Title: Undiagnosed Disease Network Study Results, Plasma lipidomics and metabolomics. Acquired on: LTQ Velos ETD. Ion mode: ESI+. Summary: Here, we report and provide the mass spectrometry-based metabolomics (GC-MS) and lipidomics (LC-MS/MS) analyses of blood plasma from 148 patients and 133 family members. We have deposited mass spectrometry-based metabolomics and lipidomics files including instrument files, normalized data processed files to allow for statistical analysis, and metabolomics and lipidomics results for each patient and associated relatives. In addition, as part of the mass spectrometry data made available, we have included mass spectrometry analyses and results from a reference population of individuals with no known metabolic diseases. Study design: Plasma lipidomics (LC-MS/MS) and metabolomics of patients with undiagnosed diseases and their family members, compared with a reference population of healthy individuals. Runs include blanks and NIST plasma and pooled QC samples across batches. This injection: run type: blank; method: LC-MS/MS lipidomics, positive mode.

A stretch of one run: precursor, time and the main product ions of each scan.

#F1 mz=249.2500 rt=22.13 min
<mass_to_charge>118.132 132.092 151.193 161.144 187.230 189.209 191.158 193.153 203.260 205.146 207.132 213.270 221.188 231.166</mass_to_charge>
<intensity>28 100 1 1 1 2 3 1 3 2 2 1 2 16</intensity>

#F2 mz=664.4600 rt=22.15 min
<mass_to_charge>551.483 552.322 607.622 608.416 609.133 629.504 646.612 647.531</mass_to_charge>
<intensity>5 14 22 100 2 1 3 2</intensity>

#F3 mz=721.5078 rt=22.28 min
<mass_to_charge>283.259 463.302 465.388 477.267 551.555 561.350 574.615 575.367 591.349 633.456 647.401 661.373 663.400 685.582 694.674 702.659 703.524 704.595</mass_to_charge>
<intensity>24 24 47 18 17 15 26 15 34 16 19 63 21 23 84 43 100 45</intensity>

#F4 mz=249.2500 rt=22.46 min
<mass_to_charge>118.115 132.113 161.188 175.223 191.099 193.246 203.108 207.157 213.206 221.154 231.149</mass_to_charge>
<intensity>28 100 1 1 2 1 3 2 2 1 13</intensity>

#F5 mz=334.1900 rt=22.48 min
<mass_to_charge>97.117 99.120 101.138 113.143 115.110 123.080 149.100 155.119 157.022 167.115 169.118 171.070 215.068 274.137 290.213 299.128 316.131 317.155</mass_to_charge>
<intensity>14 22 14 19 15 12 16 13 12 11 12 15 45 16 15 19 85 100</intensity>

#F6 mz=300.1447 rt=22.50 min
<mass_to_charge>199.002 200.144 203.079 211.110 237.177 238.209 239.210 240.174 241.251 242.131 243.735 256.138 258.128 259.092 264.309 282.142 283.206 290.962</mass_to_charge>
<intensity>23 23 3 3 4 5 6 10 8 5 6 5 10 4 6 65 100 4</intensity>

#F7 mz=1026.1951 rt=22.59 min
<mass_to_charge>147.066 149.045 221.085 225.043 239.094 281.052 401.988 460.952 461.953 534.971 535.975 594.937 595.939 655.912 669.954 728.926 729.922 743.974</mass_to_charge>
<intensity>21 79 48 26 21 20 18 20 17 21 26 26 36 21 20 34 100 28</intensity>

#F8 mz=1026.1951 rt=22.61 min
<mass_to_charge>818.064 832.217 905.185 906.126 920.242 992.981 994.156 1008.875 1010.135</mass_to_charge>
<intensity>2 2 4 25 1 5 100 1 15</intensity>

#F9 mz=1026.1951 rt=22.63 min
<mass_to_charge>147.066 149.045 221.085 225.043 239.096 281.052 299.063 341.019 400.985 460.953 475.005 534.971 594.938 608.991 654.904 668.958 728.924 742.974</mass_to_charge>
<intensity>12 67 42 16 15 15 16 13 21 30 12 38 46 17 31 15 100 22</intensity>

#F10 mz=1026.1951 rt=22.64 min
<mass_to_charge>817.077 831.184 905.122 919.168 991.965 993.182 1007.715 1009.135</mass_to_charge>
<intensity>3 3 32 3 2 100 2 17</intensity>

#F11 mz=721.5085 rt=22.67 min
<mass_to_charge>465.403 477.299 479.384 533.246 565.438 574.532 575.446 591.492 633.412 647.317 660.699 661.485 663.513 685.498 694.622 702.756 703.642 704.546</mass_to_charge>
<intensity>47 17 19 22 17 16 17 38 24 16 24 59 32 20 74 75 100 32</intensity>

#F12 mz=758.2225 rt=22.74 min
<mass_to_charge>147.066 149.045 167.056 207.033 221.085 225.044 239.096 281.052 285.010 299.063 326.967 341.019 344.977 355.071 359.029 415.038 429.090 475.005</mass_to_charge>
<intensity>13 66 9 7 48 31 18 100 14 81 10 68 18 48 62 61 18 7</intensity>
